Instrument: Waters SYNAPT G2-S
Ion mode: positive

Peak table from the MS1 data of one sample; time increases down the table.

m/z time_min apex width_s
320.154 2.20 6.4e2 10
247.133 2.20 5.6e2 34
171.117 2.20 5.2e2 11
161.133 2.20 4.9e2 6
198.113 2.22 7.8e3 5
279.134 2.22 6.2e3 3
194.190 2.22 5.7e3 3
165.091 2.22 4.4e3 6
252.121 2.22 3.6e3 4
251.139 2.22 3.5e3 4
238.144 2.22 2.6e3 6
141.092 2.22 2.6e3 3
328.212 2.22 2.2e3 4
152.107 2.22 1.8e3 7
123.081 2.22 1.8e3 8
170.118 2.22 1.8e3 9
387.126 2.22 1.5e3 4
171.101 2.22 1.4e3 11
155.107 2.22 1.3e3 10
159.102 2.22 8.5e2 5
399.162 2.22 7.7e2 10
143.107 2.22 6.9e2 9
152.071 2.22 6.6e2 7
287.055 2.22 5.7e2 11
175.076 2.22 5.1e2 16
286.111 2.22 4.1e2 5
133.102 2.24 4.0e3 5
433.237 2.24 3.8e3 3
345.152 2.24 3.6e3 3
193.122 2.24 3.4e3 4
211.133 2.24 2.4e3 5
151.112 2.24 2.3e3 5
251.126 2.24 2.3e3 5
316.122 2.24 2.2e3 6
175.112 2.24 1.8e3 5
344.152 2.24 1.5e3 5
183.102 2.24 1.5e3 5
371.132 2.24 1.4e3 6
265.105 2.24 1.3e3 10
181.050 2.24 1.1e3 7
